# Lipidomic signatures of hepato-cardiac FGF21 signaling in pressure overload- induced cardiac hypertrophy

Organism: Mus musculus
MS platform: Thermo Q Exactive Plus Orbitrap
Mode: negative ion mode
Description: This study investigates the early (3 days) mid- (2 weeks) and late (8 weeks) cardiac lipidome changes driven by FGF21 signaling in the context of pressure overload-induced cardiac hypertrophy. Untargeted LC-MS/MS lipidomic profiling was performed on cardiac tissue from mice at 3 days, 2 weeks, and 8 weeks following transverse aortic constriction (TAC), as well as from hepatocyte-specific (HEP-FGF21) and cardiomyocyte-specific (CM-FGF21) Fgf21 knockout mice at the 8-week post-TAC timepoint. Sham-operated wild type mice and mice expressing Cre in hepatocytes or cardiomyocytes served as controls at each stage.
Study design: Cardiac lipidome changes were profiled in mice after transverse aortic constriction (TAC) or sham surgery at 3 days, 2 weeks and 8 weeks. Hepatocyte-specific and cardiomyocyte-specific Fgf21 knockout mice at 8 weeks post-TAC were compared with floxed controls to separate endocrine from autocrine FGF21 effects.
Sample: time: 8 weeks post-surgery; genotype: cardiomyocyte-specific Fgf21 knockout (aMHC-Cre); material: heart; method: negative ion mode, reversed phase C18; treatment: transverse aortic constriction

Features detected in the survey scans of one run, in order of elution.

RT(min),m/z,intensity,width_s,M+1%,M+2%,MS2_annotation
1.09,160.8914,5.7e5,9,-,-,
1.10,199.8501,8.1e5,7,-,-,
1.10,243.8991,6.9e5,18,-,-,
1.10,244.8969,5.8e5,12,-,-,
1.10,188.8866,4.5e5,17,-,-,
1.15,464.2779,2.6e7,4,22,2,
1.21,473.2825,7.8e5,4,29,-,C28H42O4P-
1.23,540.3305,7.6e7,4,27,4,
1.23,480.3096,2.3e6,4,18,-,
1.23,1035.6638,1.4e6,4,64,16,
1.23,255.2328,6.9e5,5,-,-,
1.23,654.3085,4.8e5,5,50,-,
1.28,566.3466,5.2e6,4,31,5,
1.28,452.2786,3.3e6,4,20,3,LPE 16:0; C21H44NO7P [M-H]-
1.28,281.2487,5.0e5,6,21,-,
1.31,188.8866,4.4e5,28,-,-,
1.34,478.2942,6.4e5,5,25,-,LPE 18:1; C23H46NO7P [M-H]-
1.34,156.8936,4.9e5,29,-,-,
1.41,244.8229,6.6e5,24,-,-,
1.44,554.3466,2.6e6,5,31,3,
1.44,200.8580,2.5e6,25,-,-,
1.44,242.9057,1.3e6,25,-,-,
1.44,526.3515,4.7e5,5,30,-,
1.45,436.2837,1.5e6,5,21,-,
1.45,243.8240,6.1e5,24,-,-,
1.53,462.2994,7.2e5,5,24,-,
1.54,246.8236,9.4e5,24,-,-,
1.55,244.8970,7.5e5,24,-,-,
1.55,201.8581,6.1e5,25,-,-,
1.55,240.8250,5.7e5,24,-,-,
1.56,199.8502,8.1e5,25,-,-,
1.56,336.8562,5.3e5,24,-,-,
1.58,243.8992,8.8e5,25,-,-,
1.70,568.3620,5.8e7,5,28,5,
1.70,508.3409,1.4e6,5,30,-,C25H51NO7P-
1.70,1091.7264,1.0e6,4,55,21,
1.70,682.3397,4.5e5,5,43,-,
1.79,480.3097,5.1e6,5,25,3,
1.93,199.8502,1.1e6,14,-,-,
2.04,582.3781,9.4e5,6,30,5,LPC 19:0; C27H56NO7P [M+HCOO]-
2.09,464.3147,1.8e6,5,23,3,
2.11,379.1589,4.9e5,5,-,-,
2.45,465.3045,8.4e5,5,28,4,
2.47,596.3938,1.2e6,7,33,7,LPC 20:0; C28H58NO7P [M+HCOO]-
2.54,188.8866,4.7e5,63,-,-,
2.55,156.8936,5.6e5,66,-,-,
2.66,199.8502,1.0e6,44,-,-,
2.69,355.1589,4.9e5,5,-,-,
2.69,358.1777,4.8e5,4,-,-,
2.80,200.8580,7.3e6,7,-,-,
2.80,242.9057,4.3e6,7,3,5,
2.80,158.9742,4.2e6,7,4,3,
2.80,535.1813,3.4e6,5,21,44,
2.80,473.2213,2.8e6,5,-,-,
2.80,532.1818,2.5e6,5,-,-,
2.80,533.1803,2.4e6,5,-,-,
2.80,529.1827,2.3e6,5,20,53,
2.80,457.2267,2.2e6,5,-,-,
2.80,199.8502,1.8e6,9,-,-,
2.80,534.1823,1.8e6,5,-,-,
2.80,201.8581,1.7e6,7,4,-,
2.80,258.9008,1.1e6,7,-,-,
2.80,150.8883,1.0e6,5,-,-,
2.80,339.2003,9.8e5,14,16,5,
2.80,243.9057,9.0e5,7,7,-,
2.80,198.8635,7.9e5,6,-,-,
2.80,216.8531,6.4e5,8,-,-,
2.80,217.8776,5.7e5,33,-,-,
2.80,381.1744,5.3e5,5,-,-,
2.80,159.9744,5.0e5,6,-,-,
3.10,199.8502,6.7e5,4,-,-,
3.15,199.8502,8.1e5,6,-,-,
3.16,244.8970,2.3e6,89,-,-,
3.16,198.9034,9.1e5,89,-,-,
3.16,217.8776,5.1e5,45,-,-,
3.34,156.8936,5.5e5,45,-,-,
3.38,865.5035,6.1e6,5,54,16,
3.38,199.8502,7.9e5,11,-,-,
3.46,407.2483,3.2e6,4,12,7,
3.53,841.5032,1.1e6,4,50,18,C48H74O10P-
3.59,867.5192,1.1e6,4,52,16,PG 44:11; C50H77O10P [M-H]-
3.63,243.8992,3.3e6,87,-,-,
3.63,246.8236,1.2e6,175,-,-,
3.63,199.8502,9.5e5,16,-,-,
3.65,817.5035,5.9e6,4,49,15,PG 40:8; C46H75O10P [M-H]-
3.65,245.8945,1.3e6,87,-,-,
3.65,240.8250,7.0e5,112,-,-,
3.65,336.8562,6.3e5,113,-,-,
3.69,199.8501,7.9e5,2,-,-,
3.78,244.8229,7.9e5,112,-,-,
3.83,793.5033,5.5e5,5,50,15,C44H75O10P [M-H]-
3.94,188.8866,4.8e5,97,-,-,
3.94,242.8233,4.6e5,176,-,-,
3.96,769.5032,2.1e6,5,47,12,PG 36:4; C42H75O10P [M-H]-
4.01,846.5297,4.6e5,6,52,18,
4.02,896.5457,1.2e6,5,53,17,PC 42:11; C50H78NO8P [M+HCOO]-
4.07,199.8502,8.4e5,58,-,-,
4.07,243.8240,7.8e5,113,-,-,
4.07,190.8874,6.7e5,169,-,-,
4.11,245.8241,4.9e5,112,-,-,
4.20,872.5457,5.3e6,6,52,15,PC 40:9; C48H78NO8P [M+HCOO]-
4.23,808.4932,8.3e5,5,51,13,PE 42:11; C47H72NO8P [M-H]-
4.28,160.8914,6.9e5,229,-,-,
4.28,156.8936,5.7e5,48,-,-,
4.28,857.5193,5.4e5,6,46,14,PI 36:4; C45H79O13P [M-H]-
4.30,819.5192,1.4e6,6,46,14,PG 40:7; C46H77O10P [M-H]-
4.41,922.5617,4.8e6,5,58,19,PC 44:12; C52H80NO8P [M+HCOO]-
4.43,784.4934,8.3e6,5,49,13,PE 40:9; C45H72NO8P [M-H]-
4.43,844.5141,8.0e5,7,55,13,
4.44,798.5298,4.9e5,7,41,12,
4.48,848.5455,3.4e6,7,50,13,PC 38:7; C46H78NO8P [M+HCOO]-
4.48,156.8936,5.3e5,16,-,-,
4.48,898.5615,5.2e5,5,50,21,PC 42:10; C50H80NO8P [M+HCOO]-
4.50,719.5353,6.9e5,6,44,13,SM 32:1;O2; C37H75N2O6P [M+HCOO]-
4.55,822.5303,4.8e6,6,51,12,PC 36:6; C44H76NO8P [M+HCOO]-
4.55,881.5196,1.4e6,5,55,16,PI 38:6; C47H79O13P [M-H]-
4.60,769.5032,5.0e5,7,51,17,PG 36:4; C42H75O10P [M-H]-
4.64,824.5459,5.3e6,7,47,13,
4.67,834.5090,2.0e6,5,53,15,PE 44:12; C49H74NO8P [M-H]-
4.68,745.5512,2.8e6,6,42,12,SM 34:2;O2; C39H77N2O6P [M+HCOO]-
4.70,898.5615,4.2e6,6,56,17,PC 42:10; C50H80NO8P [M+HCOO]-
4.71,156.8936,5.2e5,8,-,-,
4.72,859.5881,4.6e5,18,-,-,
4.74,760.4929,9.3e5,6,50,11,PE 38:7; C43H72NO8P [M-H]-
4.74,771.5189,8.6e5,7,49,13,
4.74,810.5090,8.2e5,5,45,16,PE 42:10; C47H74NO8P [M-H]-
4.79,848.5456,8.3e6,11,53,15,PC 38:7; C46H78NO8P [M+HCOO]-
4.80,924.5773,1.7e6,6,56,19,
4.83,734.4775,1.5e6,5,42,9,C41H70NO8P [M-H]-
4.83,245.8946,5.1e5,9,-,-,
4.85,798.5299,6.5e5,6,46,-,C42H76NO8P [M+HCOO]-
4.86,857.5194,3.3e6,5,46,12,
4.91,793.5030,7.8e5,7,50,13,PG 38:6; C44H75O10P [M-H]-
4.91,156.8935,7.5e5,11,-,-,
4.91,159.8926,7.1e5,248,-,-,
4.91,161.8927,4.9e5,22,-,-,
4.94,874.5610,1.0e8,7,55,16,
4.94,814.5394,1.1e6,5,53,18,C47H78NO8P [M-H]-
4.94,222.8776,4.8e5,154,-,-,
4.95,768.4975,1.0e6,6,61,13,
4.95,188.8866,6.0e5,36,-,-,
4.95,202.9387,5.6e5,40,-,-,
4.97,201.9399,4.7e5,39,-,-,
4.97,198.9408,4.7e5,39,-,-,
4.98,810.5085,1.9e6,6,53,19,PE 42:10; C47H74NO8P [M-H]-
4.98,160.8914,8.9e5,6,-,-,
4.98,161.8844,5.2e5,220,-,-,
4.99,760.4927,7.6e6,6,43,10,PE 38:7; C43H72NO8P [M-H]-
4.99,883.5343,1.5e6,6,48,17,
4.99,204.9395,7.3e5,55,-,-,
5.03,833.5192,1.1e6,6,47,13,PI 34:2; C43H79O13P [M-H]-
5.04,774.5296,1.4e6,8,50,15,PC 32:2; C40H76NO8P [M+HCOO]-
5.04,160.8914,6.7e5,16,-,-,
5.04,188.8865,4.7e5,30,-,-,
5.05,848.5454,2.3e6,8,50,-,
5.09,836.5245,6.5e5,5,57,13,PE 44:11; C49H76NO8P [M-H]-
5.11,243.8991,4.8e5,8,-,-,
5.12,733.5509,2.0e6,7,44,11,
5.12,200.8579,7.8e5,13,-,-,
5.13,859.5880,5.2e5,47,61,-,
5.16,836.5453,7.3e6,6,51,13,
5.16,859.5349,1.3e6,7,57,17,
5.20,820.5140,3.1e6,9,47,14,
5.23,769.5030,5.5e5,7,40,11,PG 36:4; C42H75O10P [M-H]-
5.26,935.4378,6.2e5,10,62,-,
5.26,958.3898,5.1e5,5,53,71,
5.28,786.5086,8.9e7,6,50,13,
5.28,886.4336,3.9e6,5,61,17,
5.28,964.3891,1.2e6,5,37,40,
5.28,962.3886,9.9e5,5,61,-,
5.28,961.3890,6.8e5,6,-,-,
5.28,180.8583,4.9e5,8,-,-,
5.29,850.5607,1.7e7,9,51,16,
5.29,900.5767,1.4e6,8,55,18,
5.32,824.5454,3.6e6,7,54,15,PC 36:5; C44H78NO8P [M+HCOO]-
5.35,800.5452,2.9e6,21,47,12,PC 34:3; C42H78NO8P [M+HCOO]-
5.35,846.5297,1.5e6,8,50,-,C45H78NNaO10P-
5.35,736.4929,8.8e5,7,48,12,PE 36:5; C41H72NO8P [M-H]-
5.38,876.5768,4.8e6,8,50,15,PC 40:7; C48H82NO8P [M+HCOO]-
5.38,156.8935,4.9e5,6,-,-,
5.39,760.4928,1.4e6,7,39,12,
5.41,862.5610,2.0e6,9,51,13,
5.41,763.5612,5.3e5,6,52,16,
5.42,718.4824,8.1e5,6,50,12,C41H69NO7P-
5.43,200.8579,8.3e5,6,-,-,
5.45,745.5036,1.3e7,7,43,10,
5.47,156.8935,4.7e5,3,-,-,
5.51,826.5615,2.9e7,8,49,13,
5.51,858.5660,1.3e6,8,49,15,
5.51,748.4929,1.2e6,7,43,11,
5.54,204.9395,4.8e5,12,-,-,
5.55,812.5456,9.5e5,8,52,14,
5.55,871.5350,4.9e5,7,49,24,
5.61,744.4983,6.4e5,7,-,-,
5.64,812.5247,4.5e6,7,52,15,C47H76NO8P [M-H]-
5.66,762.5087,6.6e6,7,50,12,
5.67,736.4931,1.1e6,8,45,11,PE 36:5; C41H72NO8P [M-H]-
5.67,246.8236,5.2e5,11,-,-,
5.70,200.8579,9.6e5,11,-,-,
5.70,242.9055,4.4e5,11,-,-,
5.74,788.5247,6.2e6,6,48,11,PE 40:7; C45H76NO8P [M-H]-
5.74,774.5086,2.7e6,8,44,11,
5.75,788.5446,1.4e6,5,47,7,
5.75,838.5611,6.5e5,11,52,15,PC 37:5; C45H80NO8P [M+HCOO]-
5.75,843.5930,4.6e5,30,-,-,
5.80,202.9387,4.7e5,41,-,-,
5.82,729.6157,5.7e5,11,52,-,
5.85,747.5662,9.6e6,7,45,11,
5.85,790.5400,2.5e6,8,62,12,
5.85,201.9399,4.5e5,50,-,-,
5.87,850.5606,2.3e8,8,52,15,
5.87,184.8885,1.0e6,10,-,-,
5.87,840.5328,5.9e5,10,48,24,
5.87,745.6108,5.5e5,12,60,-,
5.89,804.5188,7.1e6,10,54,13,
5.89,162.8920,2.4e6,10,-,-,
5.89,190.8872,2.0e6,10,-,-,
5.89,160.8913,1.9e6,10,-,-,
5.89,156.8934,1.8e6,10,-,-,
5.89,159.8924,1.6e6,10,-,-,
5.89,188.8865,1.3e6,10,-,-,
5.89,187.8876,1.3e6,10,-,-,
5.89,161.8843,1.3e6,8,-,-,
5.89,164.8941,1.2e6,10,-,-,
5.89,161.8927,1.0e6,10,-,-,
5.89,158.8917,9.4e5,10,-,-,
5.89,186.8868,7.9e5,9,-,-,
5.89,763.5115,7.7e5,10,-,-,
5.89,222.8774,7.7e5,11,-,-,
5.89,189.8878,7.3e5,9,-,-,
5.89,158.8846,6.8e5,9,-,-,
5.89,159.8835,6.7e5,13,-,-,
5.89,220.8767,5.9e5,10,-,-,
5.89,155.8856,5.8e5,10,-,-,
5.89,744.4970,5.8e5,8,-,-,
5.89,219.8778,5.6e5,10,-,-,
5.89,163.8863,4.6e5,10,-,-,
5.90,738.5083,1.4e7,5,43,11,PE 36:4; C41H74NO8P [M-H]-
5.90,563.2275,1.5e6,5,-,-,
5.90,560.2282,1.2e6,5,-,-,
5.90,561.2264,1.1e6,5,-,-,
5.90,867.5508,1.0e6,7,52,23,
5.90,562.2285,9.5e5,6,-,-,
5.90,964.5372,7.5e5,9,71,-,
5.90,216.8787,5.7e5,8,-,-,
5.90,559.2270,5.4e5,6,-,-,
5.94,770.5134,5.2e7,7,50,14,C45H74NO7P [M-H]-
5.94,909.5502,6.3e6,6,54,14,
5.94,158.9741,2.7e6,7,-,-,
5.94,886.4333,1.6e6,6,65,-,
5.94,557.2290,1.1e6,6,-,-,
5.94,501.2678,7.7e5,5,21,-,
5.94,485.2727,6.0e5,5,-,-,
5.94,838.4339,5.8e5,5,72,-,
5.94,565.2292,5.7e5,6,-,-,
5.94,834.5301,5.1e5,7,69,-,
5.96,870.4385,3.2e6,6,61,-,
5.96,830.5350,1.9e6,9,52,16,
5.96,948.3941,8.3e5,5,-,-,
5.96,945.3938,5.1e5,5,-,-,
6.02,750.5294,1.6e6,8,47,13,PC 30:0; C38H76NO8P [M+HCOO]-
6.02,161.8843,4.8e5,13,-,-,
6.03,876.5766,2.9e7,8,52,16,PC 40:7; C48H82NO8P [M+HCOO]-
6.03,156.8935,6.9e5,9,-,-,
6.04,204.9395,6.8e5,28,-,-,
6.07,879.5859,8.6e5,9,-,-,
6.07,744.4980,8.6e5,7,-,-,
6.15,773.5822,2.1e6,7,42,12,SM 36:2;O2; C41H81N2O6P [M+HCOO]-
6.17,158.9742,1.5e6,28,-,-,
6.18,325.1845,1.0e6,30,-,-,
6.20,200.8579,5.9e5,7,-,-,
6.21,834.5299,1.8e7,10,52,14,PS 40:6; C46H78NO10P [M-H]-
6.21,810.5664,4.6e5,7,49,18,
6.23,776.5451,3.1e6,8,45,11,
6.23,732.4980,8.6e5,7,43,10,
6.28,892.5349,1.6e6,12,64,22,
6.29,902.5917,7.7e5,7,61,20,PC 42:8; C50H84NO8P [M+HCOO]-
6.33,826.5609,8.0e7,9,51,14,
6.33,766.5387,8.4e5,9,43,23,
6.34,766.5198,6.6e5,6,-,-,
6.34,936.3888,5.2e5,12,-,-,
6.35,885.5500,7.2e7,6,50,16,
6.36,985.4747,4.7e5,4,39,-,
6.38,762.5083,2.0e8,8,48,12,PE 38:6; C43H74NO8P [M-H]-
6.38,821.5344,1.6e6,7,50,16,PG 40:6; C46H79O10P [M-H]-
6.38,937.3889,1.2e6,11,-,-,
6.39,862.4332,6.7e6,11,58,18,
6.39,934.3897,8.9e5,10,48,-,
6.39,942.3905,6.2e5,12,-,-,
6.40,911.5660,2.4e6,6,58,19,PI 40:5; C49H85O13P [M-H]-
6.40,938.3891,1.3e6,12,86,108,
6.40,878.4288,5.5e5,12,-,-,
6.44,852.5763,3.2e7,9,51,15,PC 38:5; C46H82NO8P [M+HCOO]-
6.44,746.5137,1.5e6,6,-,-,C43H73NO7P-
6.44,758.5132,5.7e5,9,-,-,
6.45,720.4977,2.1e6,7,54,20,C41H72NO7P [M-H]-
6.46,158.9741,1.3e6,6,-,-,
6.51,966.4044,1.4e6,7,47,38,
6.51,864.5764,1.1e6,8,59,17,
6.51,904.4444,4.7e5,8,-,-,
6.53,788.5243,1.3e8,7,51,14,PE 40:7; C45H76NO8P [M-H]-
6.53,888.4492,5.8e6,8,58,19,
6.53,749.5814,1.6e6,7,36,10,SM 34:0;O2; C39H81N2O6P [M+HCOO]-
6.53,964.4047,1.1e6,8,83,-,
6.53,963.4045,1.0e6,8,-,-,
6.53,960.4051,8.0e5,8,49,61,
6.54,772.5292,9.3e5,7,55,-,C45H76NO7P [M-H]-
6.55,861.5500,7.0e6,7,45,14,PI 36:2; C45H83O13P [M-H]-
6.56,834.5659,3.2e7,8,52,15,
6.56,847.4435,1.6e6,7,57,17,
6.58,747.5189,5.2e7,8,43,11,
6.58,878.5924,1.1e6,11,56,15,PC 40:6; C48H84NO8P [M+HCOO]-
6.59,742.5404,8.8e5,9,45,12,
6.62,802.5610,8.7e7,9,47,12,
6.63,810.5295,1.3e6,11,-,-,
6.66,752.5497,2.6e6,8,44,12,
6.68,162.8922,7.4e5,15,-,-,
6.68,811.5327,6.8e5,12,29,-,
6.70,204.9395,4.6e5,29,-,-,
6.73,722.5139,1.3e6,8,46,10,
6.74,190.8873,5.3e5,21,-,-,
6.76,836.5453,6.3e5,12,49,-,
6.76,159.8926,4.6e5,16,-,-,
6.77,864.5767,8.4e6,8,54,14,PC 39:6; C47H82NO8P [M+HCOO]-
6.77,761.5821,1.5e6,8,48,12,
6.78,848.5453,7.4e6,9,52,-,
6.78,860.5817,3.3e6,8,58,17,
6.78,814.5403,1.7e6,7,54,16,PE 42:8; C47H78NO8P [M-H]-
6.79,828.5773,2.4e7,10,51,13,
6.82,838.4338,6.0e5,7,51,15,
6.83,738.5091,1.7e7,8,45,11,
6.83,797.5347,6.1e5,8,53,18,PG 38:4; C44H79O10P [M-H]-
6.91,764.5440,1.2e6,6,40,9,
6.91,162.8922,7.2e5,16,-,-,
6.95,836.5818,1.1e7,10,51,15,C47H83NO9P-
6.95,786.5298,7.4e5,13,44,-,PS 36:2; C42H78NO10P [M-H]-
6.95,159.8926,5.1e5,16,-,-,
7.00,764.5249,2.0e7,12,45,11,PE 38:5; C43H76NO8P [M-H]-
7.02,776.5243,1.6e6,8,47,13,
7.02,878.5928,7.8e5,10,61,17,
7.02,864.4498,4.7e5,11,56,21,
7.02,156.8935,4.7e5,36,-,-,
7.07,862.5974,1.3e6,9,57,13,C48H84NO7P [M+HCOO]-
7.09,852.5767,5.5e6,11,48,14,PC 38:5; C46H82NO8P [M+HCOO]-
7.11,887.5662,3.7e6,7,45,16,
7.11,790.5399,2.4e6,10,56,13,PE 40:6; C45H78NO8P [M-H]-
7.12,814.4335,5.9e5,7,54,16,
7.14,714.5086,1.0e7,9,40,10,
7.14,810.5660,5.0e6,9,46,13,
7.15,1462.0277,7.0e5,6,84,39,
7.15,790.5608,5.7e5,18,-,-,
7.17,925.3974,1.2e6,10,94,-,
7.18,846.4385,1.4e7,10,60,17,
7.18,918.3952,1.5e6,11,48,59,
7.19,746.5140,2.2e8,8,49,13,
7.19,1494.0329,4.9e6,7,101,42,
7.19,922.3945,2.1e6,11,80,-,
7.19,844.4439,7.9e5,9,-,-,
7.20,862.4339,8.2e5,11,70,21,
7.23,924.3943,2.8e6,11,-,-,
7.23,921.3946,1.7e6,11,-,-,
7.24,836.5815,5.0e6,12,51,15,C46H82NO7P [M+HCOO]-
7.24,895.4427,5.5e5,13,-,-,
7.25,297.1531,5.7e5,69,-,-,
7.30,824.5454,1.1e6,11,54,-,
7.30,876.4495,6.7e5,8,55,22,
7.30,899.5664,5.6e5,9,59,15,PI 39:4; C48H85O13P [M-H]-
7.31,776.5239,1.3e7,8,49,12,PE 39:6; C44H76NO8P [M-H]-
7.31,840.5765,2.9e6,10,51,12,
7.32,740.5246,7.7e6,9,44,11,
7.32,854.5926,9.7e5,13,-,-,
7.32,840.4492,5.0e5,7,43,19,
7.37,947.4102,8.8e5,10,-,-,
7.39,872.4546,5.1e6,9,60,21,
7.39,948.4101,1.1e6,10,82,109,
7.39,944.4107,6.9e5,10,49,68,
7.40,772.5297,7.5e7,11,51,14,C45H76NO7P [M-H]-
7.40,952.4118,5.7e5,10,44,-,
7.41,802.5400,8.3e5,11,48,-,C46H77NO8P-
7.41,745.6113,6.5e5,32,-,-,
7.41,921.4589,6.0e5,11,60,17,
7.43,866.5926,7.2e5,10,61,14,PC 39:5; C47H84NO8P [M+HCOO]-
7.43,180.8584,6.4e5,15,-,-,
7.46,311.1689,9.5e5,108,19,-,C17H27O3S-
7.46,200.8580,8.7e5,24,-,-,
7.46,246.8236,4.6e5,19,-,-,
7.50,812.5823,1.6e6,12,50,13,C44H82NO7P [M+HCOO]-
7.50,325.1847,1.1e6,63,-,-,
7.50,812.5461,5.2e5,13,50,-,
7.50,158.0810,4.5e5,31,-,-,
7.52,859.5882,5.2e5,26,63,-,
7.53,786.5664,3.4e6,11,49,12,C43H81NO9P-
7.54,748.5298,5.4e6,9,48,12,
7.54,764.5245,4.0e6,18,45,11,PE 38:5; C43H76NO8P [M-H]-
7.61,838.5977,3.4e6,8,53,16,
7.61,816.5772,3.3e6,7,49,12,PC 35:2; C43H82NO8P [M+HCOO]-
7.61,848.5820,1.2e6,7,49,12,
7.61,761.5345,7.1e5,12,43,10,PG 35:1; C41H79O10P [M-H]-
7.61,156.8936,5.2e5,12,-,-,
7.69,854.5928,1.1e6,8,55,15,
